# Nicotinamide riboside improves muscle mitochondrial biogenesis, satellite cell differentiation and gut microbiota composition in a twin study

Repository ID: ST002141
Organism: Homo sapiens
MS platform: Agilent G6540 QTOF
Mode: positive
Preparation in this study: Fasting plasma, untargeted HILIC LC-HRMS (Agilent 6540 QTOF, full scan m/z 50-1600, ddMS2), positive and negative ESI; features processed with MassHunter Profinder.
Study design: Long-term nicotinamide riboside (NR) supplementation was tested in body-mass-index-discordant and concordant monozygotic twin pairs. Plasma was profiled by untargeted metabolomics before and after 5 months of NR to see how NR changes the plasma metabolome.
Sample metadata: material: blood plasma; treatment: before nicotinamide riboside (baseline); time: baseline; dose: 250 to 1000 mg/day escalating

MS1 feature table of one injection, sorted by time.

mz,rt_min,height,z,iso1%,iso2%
563.466,11.28,5.1e2,-,-,-
528.438,11.28,4.8e2,-,-,-
89.060,11.28,4.5e2,-,-,-
164.143,11.28,4.3e2,-,-,-
322.287,11.29,9.7e2,-,-,-
758.569,11.29,6.5e2,1,67,-
176.143,11.29,5.7e2,-,-,-
782.567,11.29,5.7e2,-,-,-
629.503,11.29,5.4e2,-,-,-
341.356,11.29,4.3e2,-,-,-
218.077,11.29,4.0e2,-,-,-
227.174,11.31,1.6e3,-,-,-
262.253,11.31,7.9e2,-,-,-
107.070,11.31,5.4e2,-,-,-
572.452,11.31,4.4e2,-,-,-
125.070,11.31,3.9e2,-,-,-
157.170,11.31,3.8e2,-,-,-
213.142,11.32,8.4e2,-,-,-
716.550,11.32,5.8e2,-,-,-
124.040,11.32,4.9e2,-,-,-
183.103,11.32,4.4e2,-,-,-
239.149,11.33,1.1e3,-,-,-
334.309,11.33,8.6e2,-,-,-
62.928,11.33,7.5e2,-,-,-
234.096,11.33,7.0e2,-,-,-
290.286,11.33,6.8e2,-,-,-
288.253,11.33,4.5e2,-,-,-
440.355,11.33,4.0e2,-,-,-
392.285,11.33,3.8e2,-,-,-
251.186,11.34,6.0e2,-,-,-
300.201,11.34,5.5e2,-,-,-
112.039,11.34,5.4e2,-,-,-
566.573,11.35,5.2e2,-,-,-
244.265,11.36,5.4e2,-,-,-
294.204,11.36,4.7e2,-,-,-
176.142,11.37,7.8e2,-,-,-
147.056,11.37,5.5e2,-,-,-
214.180,11.38,9.0e2,-,-,-
484.400,11.38,5.1e2,-,-,-
382.331,11.38,3.9e2,-,-,-
365.343,11.39,7.2e2,-,-,-
337.329,11.39,6.5e2,-,-,-
110.060,11.39,4.6e2,-,-,-
255.205,11.39,3.9e2,-,-,-
126.109,11.39,3.9e2,-,-,-
218.078,11.40,6.1e2,-,-,-
203.064,11.41,1.1e3,-,-,-
279.162,11.41,5.2e2,-,-,-
251.154,11.42,6.1e2,-,-,-
352.319,11.42,5.0e2,-,-,-
924.017,11.42,4.7e2,-,-,-
216.196,11.43,7.0e2,-,-,-
181.169,11.43,5.6e2,-,-,-
152.101,11.43,5.1e2,-,-,-
508.544,11.43,4.2e2,-,-,-
256.227,11.43,4.1e2,-,-,-
225.126,11.43,4.1e2,-,-,-
200.164,11.44,6.8e2,-,-,-
124.039,11.44,5.7e2,-,-,-
167.153,11.44,4.8e2,-,-,-
422.351,11.44,4.6e2,-,-,-
440.382,11.45,7.0e2,-,-,-
223.989,11.45,4.6e2,-,-,-
306.282,11.46,4.7e2,-,-,-
211.170,11.46,3.9e2,-,-,-
243.208,11.47,9.4e2,-,-,-
245.195,11.47,6.6e2,-,-,-
230.175,11.47,5.2e2,-,-,-
172.133,11.47,4.6e2,-,-,-
300.202,11.47,4.5e2,-,-,-
356.077,11.49,4.9e2,-,-,-
454.376,11.50,5.5e2,-,-,-
365.347,11.50,4.8e2,-,-,-
131.081,11.50,4.7e2,-,-,-
364.305,11.51,6.1e2,-,-,-
352.322,11.51,6.0e2,-,-,-
279.157,11.51,4.7e2,-,-,-
349.294,11.51,4.3e2,-,-,-
309.298,11.52,7.7e2,-,-,-
396.354,11.52,4.3e2,-,-,-
156.138,11.52,3.8e2,-,-,-
147.983,11.53,8.8e2,-,-,-
142.122,11.53,5.6e2,-,-,-
283.174,11.53,5.3e2,-,-,-
288.251,11.53,5.0e2,-,-,-
169.087,11.53,5.0e2,-,-,-
226.179,11.54,1.9e3,-,-,-
133.077,11.54,6.4e2,-,-,-
172.170,11.54,5.5e2,-,-,-
421.353,11.55,4.5e2,-,-,-
658.510,11.56,1.3e3,-,-,-
746.563,11.56,5.1e2,-,-,-
645.494,11.56,5.0e2,-,-,-
126.110,11.56,4.8e2,-,-,-
193.143,11.57,9.2e2,-,-,-
394.164,11.57,8.7e2,-,-,-
226.123,11.57,5.6e2,-,-,-
199.179,11.57,5.1e2,-,-,-
542.431,11.57,4.3e2,-,-,-
711.208,11.57,3.8e2,-,-,-
703.538,11.58,4.1e2,-,-,-
437.371,11.58,3.9e2,-,-,-
397.336,11.58,3.8e2,-,-,-
239.150,11.59,1.0e3,-,-,-
322.285,11.59,9.7e2,-,-,-
152.117,11.59,9.2e2,-,-,-
136.051,11.59,8.7e2,-,-,-
279.159,11.59,5.2e2,-,-,-
209.201,11.59,5.2e2,-,-,-
172.099,11.59,4.2e2,-,-,-
323.286,11.59,4.0e2,-,-,-
165.111,11.59,3.9e2,-,-,-
256.170,11.60,5.1e2,-,-,-
182.136,11.60,4.6e2,-,-,-
121.088,11.60,4.3e2,-,-,-
343.296,11.60,4.0e2,-,-,-
280.239,11.61,5.6e2,-,-,-
211.175,11.61,5.5e2,-,-,-
547.399,11.61,5.4e2,-,-,-
225.194,11.61,3.9e2,-,-,-
453.344,11.62,4.5e2,-,-,-
356.077,11.62,4.3e2,-,-,-
298.046,11.62,4.1e2,-,-,-
116.070,11.62,4.1e2,-,-,-
466.373,11.62,3.7e2,-,-,-
139.050,11.63,8.3e2,-,-,-
283.175,11.63,7.1e2,-,-,-
337.330,11.63,6.6e2,-,-,-
290.282,11.63,6.2e2,-,-,-
178.122,11.63,5.2e2,-,-,-
410.349,11.63,4.6e2,-,-,-
225.125,11.63,4.6e2,-,-,-
211.139,11.63,4.3e2,-,-,-
327.206,11.63,4.2e2,-,-,-
149.023,11.63,4.1e2,-,-,-
172.133,11.63,4.1e2,-,-,-
300.291,11.63,4.1e2,-,-,-
245.193,11.64,6.0e2,-,-,-
225.128,11.64,5.1e2,-,-,-
309.291,11.64,4.9e2,-,-,-
272.257,11.64,4.6e2,-,-,-
208.135,11.64,4.3e2,-,-,-
199.129,11.65,1.1e3,-,-,-
237.233,11.65,7.9e2,-,-,-
334.309,11.66,8.9e2,-,-,-
351.329,11.67,9.5e2,-,-,-
383.397,11.67,4.4e2,-,-,-
227.172,11.68,1.6e3,-,-,-
277.199,11.68,7.5e2,-,-,-
538.542,11.68,7.1e2,-,-,-
365.344,11.68,6.9e2,-,-,-
289.292,11.68,5.8e2,-,-,-
240.195,11.68,5.6e2,-,-,-
238.190,11.68,3.9e2,-,-,-
251.153,11.69,6.8e2,-,-,-
294.205,11.69,5.0e2,-,-,-
224.129,11.70,7.1e2,-,-,-
216.195,11.70,5.7e2,-,-,-
392.289,11.70,5.6e2,-,-,-
256.175,11.70,4.8e2,-,-,-
311.185,11.70,4.0e2,-,-,-
410.344,11.70,4.0e2,-,-,-
498.402,11.71,5.6e2,-,-,-
484.397,11.71,4.6e2,-,-,-
272.257,11.72,3.9e2,-,-,-
354.337,11.73,6.9e2,-,-,-
408.331,11.73,6.7e2,-,-,-
440.381,11.73,6.2e2,-,-,-
453.348,11.73,5.0e2,-,-,-
279.158,11.73,4.8e2,-,-,-
708.507,11.73,4.0e2,-,-,-
147.092,11.73,3.8e2,-,-,-
239.084,11.74,8.9e2,-,-,-
294.254,11.74,4.9e2,-,-,-
155.117,11.74,4.9e2,-,-,-
157.170,11.74,4.9e2,-,-,-
406.207,11.74,4.0e2,-,-,-
172.096,11.74,3.9e2,-,-,-
710.206,11.75,7.5e2,1,57,-
255.205,11.75,6.2e2,-,-,-
344.228,11.75,4.8e2,-,-,-
172.169,11.75,4.5e2,-,-,-
406.202,11.75,4.3e2,-,-,-
234.097,11.76,7.9e2,-,-,-
462.319,11.76,5.5e2,-,-,-
245.197,11.76,4.8e2,-,-,-
394.315,11.76,4.4e2,-,-,-
195.148,11.77,1.2e3,-,-,-
213.196,11.77,7.4e2,-,-,-
538.535,11.77,6.4e2,-,-,-
112.038,11.77,6.2e2,-,-,-
325.203,11.77,5.2e2,-,-,-
520.337,11.77,4.4e2,-,-,-
167.155,11.77,4.4e2,-,-,-
410.343,11.78,7.3e2,-,-,-
672.526,11.78,6.6e2,1,50,-
140.125,11.78,4.8e2,-,-,-
143.154,11.78,4.0e2,-,-,-
144.139,11.78,3.9e2,-,-,-
508.540,11.78,3.9e2,-,-,-
349.292,11.79,6.2e2,-,-,-
528.434,11.79,4.2e2,-,-,-
256.177,11.79,4.0e2,-,-,-
199.180,11.80,5.4e2,-,-,-
245.193,11.80,5.1e2,-,-,-
72.044,11.81,7.5e2,-,-,-
89.060,11.81,6.0e2,-,-,-
322.287,11.82,9.7e2,-,-,-
538.540,11.82,8.5e2,-,-,-
319.285,11.82,7.3e2,-,-,-
294.212,11.82,5.5e2,-,-,-
172.132,11.82,4.9e2,-,-,-
138.103,11.82,4.3e2,-,-,-
272.224,11.82,4.2e2,-,-,-
484.410,11.82,4.2e2,-,-,-
708.516,11.82,4.1e2,-,-,-
252.123,11.83,6.7e2,-,-,-
183.149,11.83,4.9e2,-,-,-
572.457,11.83,4.4e2,-,-,-
228.133,11.83,4.1e2,-,-,-
665.461,11.84,6.5e2,-,-,-
133.104,11.84,4.2e2,-,-,-
181.134,11.87,1.5e3,-,-,-
289.293,11.87,7.8e2,-,-,-
364.309,11.87,6.5e2,-,-,-
566.569,11.87,4.6e2,-,-,-
244.264,11.87,4.1e2,-,-,-
227.155,11.88,1.1e3,-,-,-
337.327,11.89,8.5e2,-,-,-
213.139,11.89,7.0e2,-,-,-
224.129,11.89,6.2e2,-,-,-
211.143,11.89,4.7e2,-,-,-
408.331,11.89,4.7e2,-,-,-
211.087,11.89,4.1e2,-,-,-
349.293,11.89,4.1e2,-,-,-
363.310,11.90,1.2e3,-,-,-
378.325,11.90,1.1e3,-,-,-
454.376,11.90,7.6e2,-,-,-
211.170,11.90,7.0e2,-,-,-
300.204,11.90,5.7e2,-,-,-
297.244,11.90,5.0e2,-,-,-
202.179,11.90,4.7e2,-,-,-
223.989,11.91,6.5e2,-,-,-
145.076,11.91,5.6e2,-,-,-
245.196,11.91,5.5e2,-,-,-
255.208,11.91,4.8e2,-,-,-
107.070,11.91,4.5e2,-,-,-
306.279,11.91,4.4e2,-,-,-
277.199,11.92,9.2e2,-,-,-
366.369,11.92,7.2e2,-,-,-
200.167,11.92,5.2e2,-,-,-
166.122,11.92,5.0e2,-,-,-
147.055,11.92,4.5e2,-,-,-
100.111,11.92,4.3e2,-,-,-
396.333,11.92,3.9e2,-,-,-
484.398,11.92,3.8e2,-,-,-
352.317,11.93,5.5e2,-,-,-
364.303,11.93,4.2e2,-,-,-
629.505,11.93,3.9e2,-,-,-
237.232,11.94,7.2e2,-,-,-
367.379,11.94,4.7e2,-,-,-
147.091,11.94,3.8e2,-,-,-
243.135,11.95,7.9e2,-,-,-
114.064,11.95,7.1e2,-,-,-
228.231,11.95,6.6e2,-,-,-
410.344,11.95,6.1e2,-,-,-
369.348,11.95,5.2e2,-,-,-
547.395,11.95,4.9e2,-,-,-
234.100,11.95,4.8e2,-,-,-
383.398,11.95,4.0e2,-,-,-
321.315,11.95,3.9e2,-,-,-
356.191,11.95,3.8e2,-,-,-
280.238,11.97,5.2e2,-,-,-
209.158,11.98,5.8e2,-,-,-
258.208,11.98,5.6e2,-,-,-
272.220,11.98,4.2e2,-,-,-
133.075,11.98,4.1e2,-,-,-
206.190,11.99,5.6e2,-,-,-
153.100,11.99,5.0e2,-,-,-
708.510,11.99,3.9e2,-,-,-
396.360,12.00,7.6e2,-,-,-
181.168,12.00,6.8e2,-,-,-
547.404,12.00,5.7e2,-,-,-
171.102,12.00,4.5e2,-,-,-
197.129,12.00,3.9e2,-,-,-
230.175,12.01,6.4e2,-,-,-
110.060,12.01,5.5e2,-,-,-
226.120,12.01,4.6e2,-,-,-
208.135,12.01,4.3e2,-,-,-
279.278,12.01,3.9e2,-,-,-
167.116,12.01,3.7e2,-,-,-
300.200,12.02,4.6e2,-,-,-
484.382,12.02,4.4e2,-,-,-
229.119,12.02,4.3e2,-,-,-
172.097,12.02,4.2e2,-,-,-
135.055,12.02,3.9e2,-,-,-
496.341,12.03,6.9e2,-,-,-
209.163,12.03,6.7e2,-,-,-
256.179,12.03,6.6e2,-,-,-
92.933,12.03,4.9e2,-,-,-
498.425,12.03,4.0e2,-,-,-
198.185,12.03,3.8e2,-,-,-
242.222,12.04,8.5e2,-,-,-
372.275,12.04,7.7e2,-,-,-
211.107,12.04,3.8e2,-,-,-
117.066,12.04,3.7e2,-,-,-
164.142,12.05,7.9e2,-,-,-
213.142,12.05,6.8e2,-,-,-
193.157,12.05,4.4e2,-,-,-
440.376,12.06,6.6e2,-,-,-
141.102,12.06,5.0e2,-,-,-
251.183,12.06,4.9e2,-,-,-
255.203,12.06,4.6e2,-,-,-
394.161,12.06,4.3e2,-,-,-
572.458,12.06,4.1e2,-,-,-
311.185,12.06,3.9e2,-,-,-
211.169,12.06,3.9e2,-,-,-
125.070,12.06,3.8e2,-,-,-
256.262,12.07,4.4e2,-,-,-
272.227,12.07,4.3e2,-,-,-
174.129,12.07,3.8e2,-,-,-
126.110,12.07,3.8e2,-,-,-
245.195,12.08,6.0e2,-,-,-
181.170,12.08,5.3e2,-,-,-
528.431,12.08,4.4e2,-,-,-
318.024,12.08,4.3e2,-,-,-
200.200,12.08,4.3e2,-,-,-
392.290,12.08,4.2e2,-,-,-
223.990,12.08,3.9e2,-,-,-
199.129,12.09,1.1e3,-,-,-
153.137,12.09,7.4e2,-,-,-
123.055,12.09,6.5e2,-,-,-
354.336,12.09,6.0e2,-,-,-
226.122,12.09,5.8e2,-,-,-
408.334,12.09,3.9e2,-,-,-
703.535,12.09,3.9e2,-,-,-
309.296,12.10,9.8e2,-,-,-
279.159,12.10,6.8e2,-,-,-
306.277,12.10,5.0e2,-,-,-
197.126,12.10,4.0e2,-,-,-
136.051,12.11,9.2e2,-,-,-
157.170,12.11,7.3e2,-,-,-
133.102,12.11,4.0e2,-,-,-
538.539,12.12,8.7e2,-,-,-
213.197,12.12,6.6e2,-,-,-
208.133,12.12,5.1e2,-,-,-
407.338,12.12,4.4e2,-,-,-
225.122,12.12,4.0e2,-,-,-
563.467,12.12,3.7e2,-,-,-
115.087,12.13,6.8e2,-,-,-
133.079,12.13,5.8e2,-,-,-
124.039,12.13,5.5e2,-,-,-
283.282,12.13,5.0e2,-,-,-
111.055,12.14,6.2e2,-,-,-
182.081,12.14,4.1e2,-,-,-
422.348,12.15,7.6e2,-,-,-
153.102,12.15,5.4e2,-,-,-
182.135,12.15,4.1e2,-,-,-
209.165,12.16,7.7e2,-,-,-
454.376,12.16,7.4e2,-,-,-
255.208,12.16,5.6e2,-,-,-
498.411,12.16,5.2e2,-,-,-
178.123,12.16,4.8e2,-,-,-
172.167,12.16,4.8e2,-,-,-
280.236,12.16,4.6e2,-,-,-
356.316,12.16,3.9e2,-,-,-
210.157,12.16,3.8e2,-,-,-
211.144,12.17,5.9e2,-,-,-
528.436,12.17,5.6e2,-,-,-
498.401,12.17,5.5e2,-,-,-
349.296,12.17,4.6e2,-,-,-
392.294,12.17,4.3e2,-,-,-
344.227,12.17,4.2e2,-,-,-
703.542,12.17,3.9e2,-,-,-
135.056,12.17,3.9e2,-,-,-
238.193,12.18,3.9e2,-,-,-
184.169,12.18,3.8e2,-,-,-
144.138,12.19,5.9e2,-,-,-
410.346,12.19,5.4e2,-,-,-
290.281,12.19,5.3e2,-,-,-
218.077,12.19,4.5e2,-,-,-
316.323,12.20,7.1e2,-,-,-
288.253,12.20,5.8e2,-,-,-
156.114,12.21,6.4e2,-,-,-
306.279,12.21,4.4e2,-,-,-
114.091,12.22,9.8e2,-,-,-
211.173,12.22,5.1e2,-,-,-
440.356,12.22,5.0e2,-,-,-
147.092,12.22,4.9e2,-,-,-
230.179,12.22,4.7e2,-,-,-
208.134,12.22,4.6e2,-,-,-
199.128,12.23,1.1e3,-,-,-
155.082,12.23,4.4e2,-,-,-
440.383,12.24,5.0e2,-,-,-
183.100,12.24,4.3e2,-,-,-
92.933,12.24,4.3e2,-,-,-
225.159,12.24,4.1e2,-,-,-
297.241,12.24,3.9e2,-,-,-
466.375,12.24,3.8e2,-,-,-
226.123,12.25,4.9e2,-,-,-
